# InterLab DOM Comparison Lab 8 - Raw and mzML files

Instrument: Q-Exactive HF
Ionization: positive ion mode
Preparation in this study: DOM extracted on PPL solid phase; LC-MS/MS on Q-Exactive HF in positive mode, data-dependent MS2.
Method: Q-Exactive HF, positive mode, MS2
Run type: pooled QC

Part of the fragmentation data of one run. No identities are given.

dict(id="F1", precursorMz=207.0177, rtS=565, Mz=np.array([115.9644,116.9721,133.9748,156.9907,165.1138,165.9910,184.0016,189.1275,207.0177]), ab=np.array([100,2,42,50,2,12,22,2,27]))

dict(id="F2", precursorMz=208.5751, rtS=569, Mz=np.array([56.9217,57.0707,94.9984,123.9721,137.0145,146.0198,156.0407,160.0309,165.0459,174.0511,188.0617,197.0222,197.0670]), ab=np.array([4,92,4,4,11,9,14,10,54,49,100,5,32]))

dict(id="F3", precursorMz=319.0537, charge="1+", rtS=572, Mz=np.array([213.9841,218.8401,218.8532,225.0903,231.9950,237.0007,250.0055,255.0110,272.2309,273.0223,278.0273,296.0377,301.6907,319.0542]), ab=np.array([9,14,59,9,100,7,88,80,6,30,46,18,10,10]))

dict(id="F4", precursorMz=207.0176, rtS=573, Mz=np.array([115.9644,116.9722,133.9747,138.9800,139.9878,142.9751,156.9907,165.1138,165.9788,165.9909,184.0015,207.0175]), ab=np.array([100,4,42,2,2,2,54,4,2,13,20,32]))

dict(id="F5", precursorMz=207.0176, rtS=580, Mz=np.array([108.0528,115.9644,133.9747,139.9880,156.9907,165.1136,165.9910,184.0014,207.0175]), ab=np.array([2,100,41,3,63,3,13,24,29]))

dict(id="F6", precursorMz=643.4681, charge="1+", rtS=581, Mz=np.array([137.0598,139.1788,146.1385,198.1857,213.0230,216.0521,216.0651,290.9989,301.6973,322.2376,349.1695,552.4044,582.5109,637.1697]), ab=np.array([100,4,5,8,5,14,85,5,14,16,4,4,4,5]))

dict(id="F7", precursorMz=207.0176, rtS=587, Mz=np.array([80.9485,115.9644,116.9725,133.9748,138.9800,142.9754,156.9907,165.1135,165.9911,184.0016,198.0171,207.0176]), ab=np.array([3,100,3,37,3,4,65,3,14,24,2,33]))

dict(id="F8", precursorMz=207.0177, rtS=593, Mz=np.array([80.9485,108.0532,115.9644,116.9722,133.9748,138.9801,156.9908,165.1140,165.9910,184.0018,207.0176]), ab=np.array([2,3,100,3,39,3,62,4,11,24,28]))

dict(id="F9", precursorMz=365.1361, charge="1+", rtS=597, Mz=np.array([73.9710,136.9882,151.0966,170.9303,219.9394,219.9523,246.9757,288.0937,301.6941,333.8157,365.1363]), ab=np.array([5,6,5,6,9,38,5,6,12,5,100]))

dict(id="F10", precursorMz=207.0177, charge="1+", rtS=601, Mz=np.array([80.9484,108.0529,115.9644,116.9721,133.9748,139.9880,142.9747,156.9908,157.9946,165.1138,165.9910,184.0018,207.0174]), ab=np.array([6,3,100,3,37,3,2,60,2,4,11,20,30]))

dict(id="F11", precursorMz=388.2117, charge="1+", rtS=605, Mz=np.array([53.9817,89.0605,105.0340,124.0461,163.0757,215.0755,215.0886,239.8874,301.6883,337.8656,357.7187,362.8094]), ab=np.array([5,5,8,5,24,38,100,5,18,4,4,5]))

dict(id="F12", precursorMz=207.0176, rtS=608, Mz=np.array([80.9485,100.1129,107.0496,115.9644,133.9748,138.9802,142.9751,156.9907,165.1138,165.9910,184.0018,207.0176]), ab=np.array([4,2,3,100,39,3,2,55,3,10,21,31]))

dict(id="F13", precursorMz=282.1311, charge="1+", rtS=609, Mz=np.array([51.9987,70.0131,174.8775,177.9406,197.0710,200.1100,220.8428,220.8773,220.8903,277.9719,282.1313]), ab=np.array([2,3,3,3,3,3,2,15,10,3,100]))

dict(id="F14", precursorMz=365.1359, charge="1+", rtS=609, Mz=np.array([150.8828,243.0990,301.6979,319.2243,365.1360]), ab=np.array([1,2,2,4,100]))

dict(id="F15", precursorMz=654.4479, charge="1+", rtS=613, Mz=np.array([64.8916,100.8713,259.0966,271.0966,273.1120,301.6993,311.2462,374.8007,423.2156,433.7580,440.2426,440.9288,545.8478,545.8937]), ab=np.array([6,6,19,11,100,22,6,6,7,5,8,6,6,7]))

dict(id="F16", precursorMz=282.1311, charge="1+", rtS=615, Mz=np.array([63.9259,167.8164,170.8697,217.0700,217.0829,282.1311]), ab=np.array([3,3,3,6,41,100]))

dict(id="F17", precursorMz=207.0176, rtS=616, Mz=np.array([80.9484,100.1125,107.0495,108.0528,115.9644,116.9724,133.9747,138.9803,148.0872,156.9907,165.1135,165.9911,184.0017,207.0175]), ab=np.array([4,2,5,4,100,3,40,3,2,60,5,14,24,33]))

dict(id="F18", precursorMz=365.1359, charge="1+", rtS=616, Mz=np.array([62.0941,63.9977,103.0259,105.0703,123.9785,216.7879,216.8013,301.6867,301.7044,319.2248,365.1359]), ab=np.array([2,2,2,3,2,22,13,4,3,7,100]))

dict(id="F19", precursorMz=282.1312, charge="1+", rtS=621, Mz=np.array([162.9686,164.8362,218.8302,226.0140,229.7672,254.7384,282.1312]), ab=np.array([2,2,27,2,2,2,100]))

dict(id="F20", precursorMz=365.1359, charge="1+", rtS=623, Mz=np.array([97.8747,132.8690,200.9986,268.0138,301.6838,301.7055,319.2242,365.1358]), ab=np.array([3,3,3,3,13,12,6,100]))

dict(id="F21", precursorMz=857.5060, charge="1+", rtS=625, Mz=np.array([77.9170,218.8984,218.9114,221.7853,261.9726,271.8865,301.6860,319.2240,393.2608,512.4247,552.5814,558.5358,631.4905,857.5039]), ab=np.array([6,48,12,6,6,6,7,25,10,7,7,7,100,10]))

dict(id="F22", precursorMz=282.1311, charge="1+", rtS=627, Mz=np.array([64.9958,118.9816,124.1348,130.9677,210.2058,264.1968,267.8136,282.1312]), ab=np.array([2,2,2,3,2,2,3,100]))

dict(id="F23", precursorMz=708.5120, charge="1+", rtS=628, Mz=np.array([57.0706,105.0704,215.0054,238.9663,301.6952,358.2454,383.1402,387.7814,439.2031,495.2663,551.3284,607.3906,612.0230,663.4554]), ab=np.array([5,5,100,4,13,4,16,4,50,99,47,46,4,51]))

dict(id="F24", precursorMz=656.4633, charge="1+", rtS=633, Mz=np.array([107.8602,197.9730,234.9078,259.0960,271.0967,273.1124,301.6852,310.2876,357.0697,362.2953,442.2591,454.3596,552.7141,611.4031]), ab=np.array([10,9,11,16,33,100,30,11,10,9,14,10,10,14]))

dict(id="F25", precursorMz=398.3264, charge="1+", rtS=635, Mz=np.array([111.9009,121.0650,220.8867,220.9056,283.3143,357.1468,382.7599]), ab=np.array([5,7,5,36,5,100,6]))

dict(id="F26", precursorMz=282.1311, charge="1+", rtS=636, Mz=np.array([64.0599,66.9944,78.1031,171.1328,181.9980,198.0126,200.1996,220.8627,220.8940,220.9072,282.1310]), ab=np.array([2,2,2,2,2,2,3,2,12,10,100]))

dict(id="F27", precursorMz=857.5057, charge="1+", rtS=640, Mz=np.array([90.9373,105.1005,124.0049,220.8922,220.9051,301.6888,319.2245,353.2698,375.2511,393.2615,579.2797,619.2755,631.4907,857.4985]), ab=np.array([3,3,3,13,12,4,26,4,5,11,3,5,100,3]))

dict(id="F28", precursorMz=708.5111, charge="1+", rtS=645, Mz=np.array([55.0283,57.0706,301.6996,327.0775,383.1403,439.2032,495.2657,551.3282,607.3908,663.4537]), ab=np.array([3,4,5,3,15,44,100,58,50,48]))

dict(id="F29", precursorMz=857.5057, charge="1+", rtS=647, Mz=np.array([299.1059,301.6938,313.2734,319.2243,353.2658,375.2519,393.2615,619.2747,631.4904,718.6399,718.7141,857.5015]), ab=np.array([2,12,3,22,3,4,10,4,100,4,3,7]))

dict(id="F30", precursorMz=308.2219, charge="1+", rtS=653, Mz=np.array([81.0705,95.0860,97.9681,137.0598,172.1693,184.1696,214.1885,215.9997,267.7032,283.0872,291.2683,301.6962,308.2201]), ab=np.array([2,2,3,100,3,3,2,39,2,2,3,6,3]))
